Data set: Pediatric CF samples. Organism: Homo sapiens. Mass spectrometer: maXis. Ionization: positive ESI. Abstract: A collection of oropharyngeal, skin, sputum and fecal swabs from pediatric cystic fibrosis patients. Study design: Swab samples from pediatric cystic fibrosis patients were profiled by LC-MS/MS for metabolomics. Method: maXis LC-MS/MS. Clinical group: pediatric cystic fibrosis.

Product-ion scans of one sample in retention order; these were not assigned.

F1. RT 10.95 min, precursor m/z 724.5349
722.5573 , 671;
721.6350 , 312;
721.5319 , 329;
707.5081 , 601;
558.4196 , 1675;
557.4180 , 4573;
515.3984 , 612;
514.3961 , 2937;
513.3918 , 10000;
414.3801 , 331;
413.3768 , 365;
375.2501 , 446;
293.1367 , 1107;
284.2672 , 2664;
283.2602 , 5469;
279.1273 , 509;
278.1276 , 1113;
277.1252 , 8203;
250.1109 , 629;
249.1099 , 3665;
247.0945 , 425;
233.0991 , 1589;
189.0714 , 2007;
177.1091 , 793;
175.0927 , 607;
163.1082 , 517;
150.0962 , 320;
149.0915 , 4509;
145.0448 , 3247;
133.0828 , 1423;
131.0657 , 467;
99.0465 , 314;
87.0381 , 517

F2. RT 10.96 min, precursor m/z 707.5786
707.5755 , 10000;
705.5569 , 302;
704.5342 , 417;
703.4518 , 231;
513.4044 , 350;
505.3844 , 153;
427.2424 , 185;
420.2895 , 161;
414.3038 , 178;
367.1393 , 154;
366.1372 , 762;
366.0839 , 186;
365.1943 , 159;
365.1317 , 3660;
363.2885 , 166;
353.7461 , 173;
317.2100 , 183;
311.2822 , 621;
310.2802 , 441;
309.2758 , 275;
295.1578 , 153;
293.1368 , 210;
285.2421 , 274;
249.1196 , 156;
230.0892 , 164;
227.1971 , 393;
213.1646 , 172;
177.1064 , 313;
177.0467 , 166;
163.1136 , 177;
149.0897 , 226;
147.0948 , 178;
135.1109 , 288;
133.0860 , 177;
113.0530 , 232;
107.0842 , 172

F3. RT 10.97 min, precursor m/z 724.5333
722.5670 , 430;
657.4984 , 461;
558.4216 , 971;
557.4166 , 4729;
515.3979 , 947;
514.3955 , 2815;
513.3905 , 9917;
414.3774 , 371;
413.3777 , 1405;
375.2447 , 562;
294.1448 , 335;
293.1357 , 1591;
284.2650 , 1615;
283.2604 , 4485;
279.1341 , 395;
279.1165 , 422;
278.1271 , 889;
277.1266 , 10000;
275.1119 , 428;
250.1151 , 399;
249.1092 , 5869;
247.0913 , 862;
235.0936 , 670;
233.0981 , 1917;
190.0714 , 385;
189.0726 , 3394;
177.1097 , 745;
175.0939 , 619;
165.0882 , 338;
150.0956 , 359;
149.0929 , 5342;
145.0451 , 4456;
133.0805 , 1665;
101.0180 , 350;
99.0397 , 855;
89.0553 , 575

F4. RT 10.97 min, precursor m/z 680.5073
680.4985 , 415;
678.5364 , 632;
677.6071 , 656;
677.5341 , 575;
559.4164 , 404;
558.4193 , 370;
557.4191 , 1445;
515.4008 , 891;
514.3946 , 2808;
513.3911 , 5771;
413.3795 , 581;
367.1395 , 502;
366.1373 , 2396;
365.1327 , 10000;
338.1053 , 688;
337.1007 , 4241;
293.1358 , 1137;
285.2676 , 898;
284.2616 , 4392;
283.2598 , 6465;
279.1230 , 648;
250.1135 , 812;
249.1081 , 5767;
243.0964 , 537;
234.0999 , 1148;
233.0999 , 6899;
231.0837 , 381;
189.0736 , 425;
177.1048 , 385;
167.1027 , 363;
149.0928 , 4360;
145.0453 , 3171;
133.0837 , 558;
131.0653 , 462;
99.0409 , 440;
89.0554 , 368

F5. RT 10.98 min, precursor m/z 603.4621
603.4644 , 1556;
601.4713 , 905;
323.2523 , 402;
321.2370 , 773;
321.1816 , 301;
320.1888 , 1671;
319.1848 , 10000;
317.1688 , 1149

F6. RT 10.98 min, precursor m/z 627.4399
625.4772 , 10000;
624.4700 , 1227;
622.4144 , 505;
621.4202 , 1896;
563.3686 , 1689;
561.3535 , 456;
525.3467 , 484;
507.3405 , 566;
506.3318 , 679;
505.3345 , 2322;
504.3186 , 538;
447.2878 , 1929;
409.2676 , 825;
389.2484 , 1586;
380.7453 , 470;
380.2398 , 923;
371.2493 , 526;
346.2444 , 606;
345.2359 , 987;
344.2506 , 745;
343.2268 , 442;
331.2074 , 432;
319.2195 , 1114;
319.1872 , 519;
313.1934 , 721;
291.2135 , 1354;
255.1539 , 557;
248.1621 , 444;
247.8285 , 435;
233.1722 , 1511;
197.1161 , 646;
186.1169 , 935;
175.1315 , 1959;
157.1139 , 547;
117.0858 , 2086;
115.0707 , 719

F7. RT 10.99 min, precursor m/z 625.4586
623.4652 , 10000;
622.4181 , 586;
621.4154 , 1854;
564.3749 , 1097;
563.3699 , 2304;
561.3596 , 739;
506.3414 , 1200;
505.3302 , 2401;
496.3306 , 675;
448.2950 , 755;
447.2891 , 2901;
438.2859 , 1044;
429.2841 , 836;
409.2694 , 1255;
390.2483 , 794;
389.2528 , 1861;
380.2395 , 1139;
371.2417 , 733;
345.2413 , 803;
344.2508 , 1016;
331.2094 , 725;
325.1945 , 586;
319.2238 , 1411;
318.2140 , 614;
317.2061 , 1380;
291.2146 , 952;
234.1744 , 583;
233.1710 , 2105;
197.1098 , 591;
191.1077 , 586;
186.1220 , 1139;
175.1301 , 3940;
157.1161 , 744;
117.0872 , 3439;
115.0710 , 1125;
108.0809 , 678

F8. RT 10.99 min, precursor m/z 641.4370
641.4382 , 10000;
639.5380 , 274;
639.5002 , 106;
639.4572 , 163;
638.5363 , 1335;
637.5366 , 256;
574.4771 , 164;
561.3443 , 88;
475.3469 , 100;
387.2008 , 95;
385.2445 , 233;
383.2217 , 154;
363.2309 , 102;
363.1806 , 121;
361.2308 , 236;
361.1933 , 96;
359.2169 , 227;
359.1761 , 162;
338.1102 , 179;
337.0995 , 341;
335.2176 , 191;
326.2012 , 154;
325.1904 , 267;
293.1698 , 263;
257.1446 , 109;
233.0728 , 94;
215.1338 , 154;
198.1363 , 81;
195.0997 , 109;
183.1050 , 88;
179.1040 , 103;
149.0921 , 307;
143.0837 , 122;
127.0697 , 145;
109.1015 , 89;
103.0685 , 91

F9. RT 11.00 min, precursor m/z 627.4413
625.4767 , 10000;
624.4645 , 1420;
622.4186 , 744;
621.4153 , 2029;
582.3754 , 483;
564.3885 , 910;
563.3738 , 1993;
561.3702 , 564;
516.3497 , 553;
505.3295 , 3433;
467.3073 , 930;
448.3016 , 1077;
447.2918 , 2783;
445.2747 , 959;
430.2834 , 517;
429.2820 , 618;
409.7631 , 748;
409.2651 , 919;
389.2482 , 1942;
387.2382 , 1058;
380.2411 , 1472;
371.2398 , 526;
345.2394 , 948;
344.2556 , 1191;
339.2870 , 802;
313.2662 , 494;
313.1950 , 508;
291.2148 , 739;
233.1717 , 1748;
215.1425 , 674;
186.1196 , 1234;
185.1138 , 497;
175.1295 , 2357;
117.0869 , 2886;
115.0714 , 555;
95.0814 , 486

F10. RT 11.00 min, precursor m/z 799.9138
797.6483 , 5708;
797.5821 , 4956;
796.6419 , 10000;
795.6160 , 1473;
795.5263 , 1410;
738.4929 , 1287;
737.5246 , 1216;
679.4623 , 2754;
622.4205 , 1125;
621.4147 , 1619;
564.3770 , 1110;
563.3748 , 1260;
496.3334 , 1377;
467.3044 , 1796;
465.3402 , 1646;
447.2923 , 1350;
438.2887 , 2009;
409.2605 , 1630;
389.2508 , 1323;
380.2388 , 1265;
365.1344 , 2654;
337.1069 , 1565;
325.2108 , 1216;
309.2199 , 1131;
291.2141 , 2181;
273.1815 , 1805;
233.1711 , 5347;
227.2014 , 3040;
215.1429 , 1265;
195.1493 , 1388;
184.0688 , 1763;
176.1349 , 1420;
175.1312 , 6777;
157.1189 , 4067;
117.0861 , 4727;
115.0707 , 1484

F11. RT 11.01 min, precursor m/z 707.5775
707.5796 , 10000;
704.5012 , 271;
642.4392 , 297;
641.4312 , 297;
574.4720 , 237;
568.4592 , 204;
558.4234 , 290;
513.3926 , 363;
507.2189 , 205;
428.2134 , 210;
424.7735 , 191;
414.2955 , 226;
367.1422 , 216;
366.1334 , 812;
365.1340 , 4927;
337.1002 , 207;
328.1921 , 257;
324.1443 , 197;
311.2881 , 440;
310.2791 , 417;
309.2756 , 320;
293.1298 , 332;
283.1730 , 264;
265.1801 , 207;
243.0988 , 296;
233.1051 , 226;
228.1983 , 292;
227.1976 , 2456;
217.1774 , 191;
189.1579 , 256;
169.1206 , 219;
133.0990 , 367;
133.0837 , 240;
113.0876 , 223;
101.0545 , 372;
99.0380 , 390

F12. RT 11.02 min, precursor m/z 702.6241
699.5268 , 483;
699.4788 , 319;
417.2154 , 519;
365.1331 , 874;
311.2850 , 333;
310.2795 , 1897;
309.2753 , 10000;
177.1067 , 363

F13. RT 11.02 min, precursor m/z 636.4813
636.4773 , 1412;
634.4932 , 2847;
633.4935 , 4294;
568.5002 , 1274;
557.4152 , 1676;
549.4182 , 1194;
514.3955 , 2527;
513.3937 , 5293;
372.2728 , 1343;
353.2607 , 1194;
350.2261 , 1309;
337.1007 , 4949;
326.2068 , 1321;
325.1985 , 4236;
293.1747 , 1470;
293.1410 , 1493;
284.2639 , 10000;
283.2637 , 6006;
250.1099 , 4146;
249.1103 , 7817;
247.0971 , 1194;
235.0922 , 1217;
209.1116 , 1952;
195.1207 , 1194;
181.0781 , 1918;
175.1249 , 1205;
171.1143 , 1240;
163.1082 , 1631;
155.1055 , 1332;
153.0842 , 1436;
151.1071 , 2642;
150.0914 , 1837;
149.0897 , 4019;
135.0868 , 1298;
133.0996 , 1366;
123.0746 , 2135

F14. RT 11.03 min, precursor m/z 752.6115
752.6066 , 6996;
750.9659 , 984;
750.4593 , 2494;
749.9949 , 390;
749.9461 , 358;
749.5734 , 523;
749.5063 , 594;
749.4541 , 331;
514.3986 , 353;
411.3600 , 366;
341.3097 , 369;
315.2748 , 374;
311.2837 , 591;
310.2782 , 493;
309.2774 , 499;
271.2228 , 310;
233.1729 , 371;
228.1981 , 984;
227.1968 , 10000;
227.1648 , 326;
183.0974 , 642;
177.1106 , 321;
149.1320 , 358;
133.0833 , 698;
117.0869 , 356

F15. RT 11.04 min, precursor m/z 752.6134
752.6083 , 9812;
750.9564 , 716;
750.5693 , 539;
750.4673 , 1721;
749.5562 , 869;
749.4920 , 394;
748.5630 , 410;
684.4286 , 314;
625.4744 , 362;
513.4120 , 343;
471.2675 , 378;
373.2322 , 300;
310.2729 , 571;
309.2751 , 740;
239.1594 , 322;
235.1314 , 400;
233.1477 , 308;
228.2028 , 2410;
227.1965 , 10000;
181.1249 , 327;
175.1319 , 472;
149.0944 , 300;
145.0898 , 343;
117.0861 , 681;
110.0910 , 308;
89.0536 , 416

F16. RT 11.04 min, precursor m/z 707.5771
707.5765 , 10000;
705.5483 , 293;
705.5109 , 294;
704.5118 , 273;
509.4546 , 209;
421.2239 , 227;
366.1368 , 2146;
365.1330 , 6221;
313.2707 , 276;
311.2901 , 510;
309.2723 , 1283;
285.2387 , 324;
228.1960 , 449;
227.1978 , 1973;
155.1337 , 199;
149.0910 , 370;
137.0868 , 188;
98.1031 , 202

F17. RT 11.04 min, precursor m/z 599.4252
597.5127 , 315;
485.3567 , 1097;
445.3519 , 369;
444.3481 , 1917;
443.3456 , 5625;
411.3569 , 759;
365.1317 , 491;
325.2149 , 517;
321.2421 , 374;
320.1880 , 402;
319.1831 , 10000;
317.2026 , 503;
317.1676 , 1285;
315.1535 , 672;
289.1393 , 425;
280.2238 , 468;
279.1964 , 1057;
262.1820 , 392;
261.1819 , 764;
261.1011 , 308;
243.1691 , 754;
219.1730 , 312;
179.1062 , 449;
179.0669 , 374;
173.1339 , 378;
163.1076 , 357;
159.0748 , 498;
151.1064 , 956;
135.1126 , 618;
123.0736 , 385;
121.0978 , 515

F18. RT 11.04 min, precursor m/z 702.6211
699.5110 , 356;
403.2493 , 325;
365.1330 , 730;
311.2878 , 509;
310.2796 , 1914;
309.2762 , 10000

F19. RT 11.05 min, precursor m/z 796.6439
794.9883 , 1716;
794.6778 , 355;
794.6053 , 480;
794.4816 , 1691;
737.5035 , 941;
735.5237 , 364;
681.4543 , 400;
679.4447 , 864;
622.4140 , 592;
621.4222 , 702;
563.3642 , 1198;
557.4066 , 409;
505.3308 , 767;
447.2886 , 1600;
438.2826 , 359;
409.7586 , 385;
365.1260 , 620;
359.2769 , 349;
349.2563 , 448;
337.2809 , 366;
313.1958 , 362;
310.2857 , 659;
291.2138 , 889;
284.2627 , 532;
283.2591 , 497;
271.2344 , 517;
233.1691 , 1505;
228.2001 , 1262;
227.1965 , 10000;
215.1458 , 555;
184.0686 , 1318;
183.2021 , 357;
175.1293 , 1581;
157.1192 , 814;
133.0824 , 756;
117.0869 , 1830

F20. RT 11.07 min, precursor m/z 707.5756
707.5783 , 10000;
705.9825 , 164;
705.5201 , 280;
705.4163 , 180;
704.5540 , 195;
704.5082 , 186;
637.4646 , 192;
636.4670 , 313;
573.4443 , 168;
557.4150 , 213;
509.4533 , 210;
509.3985 , 191;
496.8401 , 168;
367.1411 , 338;
366.1390 , 1033;
365.1335 , 5391;
365.0755 , 210;
363.1708 , 162;
335.1770 , 173;
313.2690 , 197;
311.2892 , 381;
310.2780 , 369;
309.2748 , 844;
298.1553 , 195;
285.2422 , 261;
279.1679 , 162;
250.1452 , 170;
228.2011 , 377;
227.1973 , 3162;
166.0906 , 234;
162.0951 , 186

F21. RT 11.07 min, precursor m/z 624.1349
622.4406 , 3153;
621.4174 , 9856;
619.4020 , 2587;
564.3727 , 2109;
563.3745 , 7581;
558.4207 , 1379;
505.3297 , 10000;
496.3278 , 1788;
467.3045 , 1759;
448.2986 , 1822;
447.2913 , 8614;
445.2755 , 2523;
438.2838 , 3211;
429.2775 , 1724;
390.2513 , 1764;
389.2467 , 5083;
380.2401 , 2874;
371.2401 , 2309;
344.2502 , 1880;
331.2050 , 1978;
317.2068 , 8581;
309.2242 , 1924;
302.7102 , 1570;
291.2126 , 3758;
244.1628 , 1628;
233.1717 , 6803;
215.1395 , 1778;
211.0898 , 1520;
206.1382 , 1564;
186.1209 , 2635;
175.1295 , 9591;
173.1144 , 1535;
157.1199 , 2275;
157.0982 , 2300;
117.0861 , 8553;
115.0709 , 2192

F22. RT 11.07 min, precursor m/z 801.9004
799.5994 , 2896;
798.6475 , 5701;
797.6440 , 3404;
738.5024 , 2259;
737.5024 , 5323;
680.4639 , 2453;
679.4564 , 4500;
621.4180 , 4511;
612.4044 , 2094;
564.3783 , 2731;
563.3691 , 2906;
557.4090 , 3229;
513.3926 , 3099;
506.3263 , 2250;
505.3378 , 3633;
467.3015 , 3616;
447.2903 , 3357;
389.2606 , 3109;
322.7086 , 2306;
309.2203 , 2111;
302.2010 , 2195;
291.2124 , 5045;
267.1698 , 2297;
253.1676 , 2030;
244.1623 , 6374;
233.1708 , 7259;
228.2041 , 3709;
227.1938 , 3661;
215.1581 , 2047;
215.1381 , 2047;
184.0699 , 3598;
175.1267 , 10000;
158.1216 , 2167;
157.1182 , 2823;
117.0859 , 7391;
115.0707 , 9847

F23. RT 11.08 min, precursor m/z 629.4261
629.4292 , 5702;
627.4811 , 4002;
626.4842 , 3008;
622.4036 , 1257;
621.4125 , 5218;
564.3856 , 1885;
563.3727 , 3625;
525.8468 , 1227;
525.3478 , 1332;
506.3382 , 1860;
505.3306 , 6670;
503.3241 , 1236;
496.3294 , 1445;
467.3074 , 1520;
448.2947 , 1575;
447.2906 , 6857;
445.2723 , 1881;
438.2829 , 2363;
409.7663 , 2058;
409.2685 , 2718;
390.2526 , 1404;
389.2505 , 6513;
335.2506 , 1793;
325.1949 , 1488;
319.1852 , 1173;
313.1996 , 2903;
307.2589 , 1563;
284.2648 , 1881;
283.2603 , 10000;
273.1794 , 2958;
244.1646 , 1642;
233.1710 , 3838;
186.1207 , 1395;
175.1286 , 5541;
151.1033 , 1265;
117.0870 , 2158

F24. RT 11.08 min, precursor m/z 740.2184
738.5032 , 2229;
737.4999 , 4026;
679.4602 , 3723;
622.4228 , 1691;
621.4197 , 3572;
563.3738 , 4204;
525.3445 , 1643;
505.3306 , 5854;
496.3328 , 1632;
483.3495 , 1421;
467.3040 , 2241;
447.2920 , 4414;
438.2846 , 2347;
409.2638 , 2864;
407.2986 , 1375;
389.2488 , 2905;
349.2574 , 1886;
331.2339 , 1241;
331.2134 , 1390;
309.2236 , 1693;
302.2060 , 2130;
291.2144 , 4983;
273.1840 , 2410;
255.1532 , 1538;
244.1601 , 2983;
233.1724 , 9062;
215.1407 , 2544;
195.1429 , 2377;
186.1206 , 3306;
175.1291 , 10000;
157.1193 , 4260;
157.1006 , 1261;
137.1012 , 1266;
117.0873 , 7441;
115.0706 , 2910;
99.0755 , 2620

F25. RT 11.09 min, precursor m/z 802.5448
802.5498 , 9837;
799.5703 , 1862;
798.5604 , 1703;
796.5432 , 2547;
795.5445 , 4853;
737.4941 , 4806;
679.4594 , 3285;
636.4740 , 2013;
635.4634 , 2618;
621.4256 , 2211;
563.3707 , 4193;
557.4189 , 2903;
554.3656 , 2139;
545.3649 , 2044;
514.3891 , 2291;
513.3849 , 5070;
505.3364 , 4209;
467.2986 , 3470;
448.2976 , 1775;
447.2910 , 3190;
438.2864 , 3629;
407.2999 , 1941;
398.2710 , 2395;
389.2472 , 1718;
337.0975 , 2585;
331.2324 , 2849;
306.2031 , 2069;
249.1077 , 2077;
247.8280 , 2275;
233.1749 , 4631;
215.1611 , 2698;
186.1198 , 2370;
184.0719 , 1981;
175.1288 , 10000;
117.0864 , 8061;
115.0713 , 7614

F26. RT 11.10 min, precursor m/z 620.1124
618.5073 , 3828;
618.4661 , 2629;
617.4737 , 8342;
617.1432 , 2419;
617.0809 , 2114;
599.5070 , 3181;
584.4029 , 2610;
563.3715 , 4973;
505.3295 , 5143;
447.2970 , 6476;
438.2807 , 3142;
425.3126 , 2210;
407.2964 , 2818;
398.3817 , 3126;
396.3652 , 5162;
395.3677 , 9105;
389.2478 , 3847;
363.2507 , 5354;
317.2086 , 5392;
307.2660 , 2324;
306.2473 , 2496;
305.2432 , 10000;
291.2079 , 2248;
234.1778 , 2134;
233.1738 , 9144;
227.1999 , 2286;
217.1946 , 2095;
217.1464 , 2953;
176.1313 , 2095;
175.1336 , 7525;
157.1187 , 5431;
133.0714 , 2248;
117.1187 , 2267;
117.0877 , 5123;
99.0362 , 2153;
97.0586 , 2230

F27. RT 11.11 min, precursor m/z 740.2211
738.5119 , 1930;
737.4998 , 4778;
732.5457 , 1766;
679.4585 , 4443;
621.4163 , 4458;
564.3824 , 1674;
563.3757 , 3911;
561.3586 , 1885;
505.3334 , 3647;
496.8259 , 1333;
496.3269 , 1832;
467.3055 , 1598;
447.2927 , 4365;
438.2874 , 2874;
425.3051 , 1736;
409.2655 , 2228;
407.2964 , 1648;
389.2516 , 2805;
380.2439 , 1776;
367.2640 , 1976;
349.2535 , 1721;
331.2069 , 1764;
302.2038 , 2479;
291.2143 , 4497;
273.1824 , 3140;
244.1633 , 3098;
234.1768 , 1797;
233.1715 , 10000;
215.1427 , 3979;
186.1195 , 6343;
175.1295 , 9214;
166.1232 , 1761;
157.1180 , 5317;
117.0864 , 9907;
115.0711 , 2959;
99.0766 , 2031

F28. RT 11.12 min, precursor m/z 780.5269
780.5334 , 5840;
778.5840 , 2844;
777.6090 , 1075;
777.5692 , 1649;
777.4888 , 1437;
776.5460 , 1334;
743.6043 , 1057;
723.4846 , 2910;
645.4377 , 1641;
602.4479 , 1121;
558.4189 , 1418;
557.4122 , 1121;
514.3909 , 1251;
513.3891 , 5264;
431.2747 , 1112;
395.3674 , 1121;
337.0983 , 1473;
333.1939 , 1603;
294.1418 , 1177;
293.1416 , 2103;
287.1863 , 1538;
284.2698 , 1205;
283.2626 , 1891;
267.1534 , 1149;
255.2405 , 1881;
250.1225 , 992;
249.1019 , 1427;
247.1935 , 983;
247.1567 , 1316;
246.1299 , 1158;
212.1309 , 1279;
177.1057 , 2484;
149.0932 , 1742;
146.9760 , 992;
133.0821 , 2827;
115.0711 , 10000

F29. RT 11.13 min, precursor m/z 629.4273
629.4311 , 5695;
627.4949 , 4007;
626.4880 , 2526;
621.4128 , 3903;
564.3894 , 1257;
563.3715 , 4862;
525.3443 , 1538;
505.3309 , 3192;
496.3224 , 1775;
467.8067 , 1698;
467.2956 , 1546;
448.2961 , 2020;
447.2924 , 5160;
438.7838 , 1534;
438.2904 , 1398;
429.2850 , 1205;
409.2628 , 3388;
389.2500 , 4609;
380.2372 , 1755;
371.2451 , 2208;
349.2120 , 1240;
335.2586 , 4321;
331.2046 , 2157;
313.1969 , 1225;
307.2607 , 1679;
302.7047 , 1225;
291.2121 , 1317;
284.2592 , 1345;
283.2628 , 10000;
261.2162 , 1650;
244.1656 , 1232;
233.1702 , 4321;
215.1410 , 2333;
175.1297 , 4376;
157.1194 , 2300;
117.0866 , 2514

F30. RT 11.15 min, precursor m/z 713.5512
713.5494 , 10000;
711.8198 , 385;
711.6024 , 800;
711.5341 , 1168;
710.5876 , 504;
710.5370 , 549;
709.5866 , 451;
698.5175 , 394;
694.6718 , 398;
672.1072 , 566;
591.4776 , 406;
577.4091 , 435;
454.3019 , 935;
453.2905 , 418;
429.2986 , 566;
427.2731 , 627;
415.3162 , 410;
378.2312 , 373;
367.1374 , 447;
351.3159 , 435;
335.1402 , 414;
323.2560 , 1787;
321.2540 , 389;
299.2611 , 435;
288.1483 , 533;
265.2753 , 455;
263.2313 , 459;
237.1465 , 570;
228.2030 , 939;
227.1878 , 849;
177.1090 , 594;
165.0822 , 418;
147.0742 , 369;
145.0949 , 385;
137.0917 , 656;
115.0768 , 545

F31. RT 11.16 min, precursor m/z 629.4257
629.4268 , 3599;
627.4753 , 1714;
626.4827 , 1368;
622.4281 , 1105;
621.4157 , 1566;
619.3992 , 754;
564.3822 , 862;
563.3733 , 1288;
525.3531 , 526;
506.3411 , 762;
505.3298 , 1631;
503.3163 , 1050;
495.3143 , 543;
467.8069 , 804;
467.3085 , 1107;
448.2884 , 624;
447.2932 , 3362;
438.2845 , 1504;
409.7687 , 774;
409.2737 , 945;
390.2471 , 674;
389.2487 , 2316;
380.2445 , 938;
371.2365 , 1129;
349.2096 , 667;
335.2580 , 1321;
331.2083 , 593;
325.2129 , 590;
307.2640 , 1052;
284.2657 , 612;
283.2603 , 10000;
273.1824 , 912;
233.1735 , 1440;
186.1186 , 802;
175.1283 , 540;
117.0866 , 1754

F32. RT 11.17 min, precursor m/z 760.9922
759.0123 , 2455;
758.5807 , 7368;
758.5247 , 1356;
758.4841 , 1069;
757.5721 , 7285;
757.4963 , 871;
745.6035 , 549;
611.4117 , 574;
558.4227 , 916;
557.4333 , 663;
514.3843 , 1470;
513.3947 , 1801;
466.3843 , 945;
447.2978 , 920;
445.3382 , 693;
445.2278 , 1460;
387.2381 , 584;
380.2343 , 703;
347.2322 , 564;
323.2532 , 1633;
310.2845 , 559;
309.2765 , 1069;
309.1582 , 683;
307.2595 , 2722;
289.1638 , 925;
283.2595 , 1628;
250.1138 , 970;
249.1064 , 653;
245.2293 , 703;
201.1059 , 1237;
184.0697 , 10000;
175.1319 , 1074;
157.1213 , 614;
145.0421 , 658;
117.0875 , 1005;
115.0714 , 3735

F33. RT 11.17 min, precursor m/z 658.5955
656.4938 , 1246;
655.4958 , 1908;
623.4531 , 401;
403.2392 , 614;
375.2102 , 576;
345.2023 , 422;
319.2211 , 345;
317.2118 , 840;
310.2773 , 1876;
309.2755 , 10000;
261.1699 , 326;
195.1260 , 500

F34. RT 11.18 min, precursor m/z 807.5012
803.5511 , 387;
495.3887 , 526;
494.3882 , 3411;
493.3845 , 10000;
381.2583 , 479;
337.1024 , 3486;
310.2784 , 593;
309.2759 , 1559;
283.2631 , 396

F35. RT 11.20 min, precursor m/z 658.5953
656.4941 , 817;
655.4965 , 986;
403.2412 , 408;
375.2056 , 461;
345.1998 , 503;
319.2235 , 609;
317.2130 , 350;
311.2909 , 630;
310.2805 , 2546;
309.2768 , 10000;
307.2595 , 520;
195.1195 , 345;
159.1155 , 440;
149.0916 , 563;
109.0990 , 452

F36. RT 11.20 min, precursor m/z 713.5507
713.5499 , 10000;
711.5745 , 734;
711.4833 , 482;
710.6025 , 608;
709.5874 , 785;
646.5026 , 350;
645.5132 , 333;
558.4263 , 353;
557.4218 , 866;
414.3752 , 615;
403.2441 , 411;
357.2430 , 363;
324.2589 , 520;
323.2430 , 506;
309.2876 , 496;
295.1141 , 346;
293.1262 , 421;
289.1530 , 448;
285.2723 , 455;
283.2585 , 955;
282.2846 , 452;
263.2469 , 346;
261.1342 , 414;
249.1493 , 381;
233.2109 , 353;
228.1989 , 526;
227.1994 , 842;
217.1541 , 397;
217.0827 , 404;
205.1140 , 377;
201.1084 , 414;
199.1179 , 370;
191.0922 , 360;
124.0802 , 330;
115.0830 , 346;
100.1082 , 353

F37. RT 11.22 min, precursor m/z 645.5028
645.5008 , 10000;
643.4817 , 4160;
642.4731 , 423;
586.4548 , 496;
563.3677 , 431;
559.5419 , 435;
535.4002 , 403;
524.3557 , 460;
505.3337 , 685;
466.3199 , 443;
447.2944 , 439;
390.2513 , 544;
389.2544 , 427;
388.2516 , 1451;
387.2510 , 3652;
363.2454 , 540;
361.2295 , 439;
351.2246 , 455;
337.0977 , 403;
336.2169 , 1084;
335.2179 , 4929;
334.2096 , 770;
333.1967 , 1133;
333.1690 , 548;
323.1921 , 471;
315.2383 , 464;
296.2277 , 637;
283.2570 , 931;
281.2453 , 609;
263.1655 , 504;
233.1761 , 701;
222.1119 , 439;
218.1411 , 391;
161.0888 , 399;
145.0839 , 399;
133.0961 , 471

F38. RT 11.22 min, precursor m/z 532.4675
532.4646 , 10000;
529.4216 , 1121;
529.3672 , 1434;
493.3773 , 509;
471.3464 , 549;
375.2633 , 674;
339.1079 , 815;
337.1003 , 549;
313.9030 , 659;
280.2610 , 792;
278.2447 , 666;
248.2003 , 839;
245.1495 , 549;
238.1123 , 603;
236.2332 , 1207;
227.1938 , 470;
219.0987 , 564;
208.1038 , 635;
207.1003 , 2147;
190.0429 , 478;
189.0890 , 447;
180.0659 , 713;
165.0772 , 784;
161.1236 , 659;
147.0742 , 564;
142.1173 , 1082;
129.0633 , 572;
123.1146 , 690;
111.0745 , 753

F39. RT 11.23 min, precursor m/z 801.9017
801.9067 , 2810;
799.5648 , 4013;
798.6544 , 4572;
797.6535 , 2440;
796.5518 , 5774;
795.5524 , 6796;
679.4585 , 3084;
621.4112 , 3821;
563.3677 , 5442;
513.3895 , 3180;
505.3307 , 6014;
496.3282 , 3499;
493.3882 , 2584;
467.8108 , 3119;
467.3082 , 3012;
465.3387 , 3834;
447.2925 , 3858;
389.2542 , 4441;
363.9201 , 3619;
313.1935 , 3084;
302.1996 , 4095;
273.1793 , 3595;
244.1646 , 4561;
234.1727 , 2751;
233.1706 , 9191;
215.1423 , 5309;
186.1211 , 6594;
184.0689 , 2916;
176.1309 , 3406;
175.1272 , 6583;
166.1254 , 4109;
159.1364 , 2608;
157.1179 , 7296;
149.0538 , 2845;
117.0860 , 10000;
115.0706 , 2620

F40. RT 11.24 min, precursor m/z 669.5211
669.5236 , 10000;
667.5425 , 788;
667.4907 , 1456;
667.4490 , 749;
604.4394 , 463;
603.4371 , 402;
553.4274 , 308;
543.3599 , 283;
534.4734 , 397;
533.4512 , 366;
532.4730 , 655;
490.7854 , 294;
388.2490 , 488;
387.2440 , 1948;
385.2364 , 1138;
385.1983 , 480;
383.2132 , 511;
366.1316 , 450;
365.1414 , 1249;
359.2180 , 405;
337.0975 , 355;
326.2008 , 599;
325.1984 , 1035;
323.2525 , 519;
309.2712 , 450;
298.2027 , 341;
264.1853 , 289;
250.1791 , 269;
227.2007 , 674;
214.1646 , 344;
203.1722 , 297;
151.1040 , 388;
141.0868 , 333;
133.0997 , 300;
109.0957 , 280;
87.0414 , 536
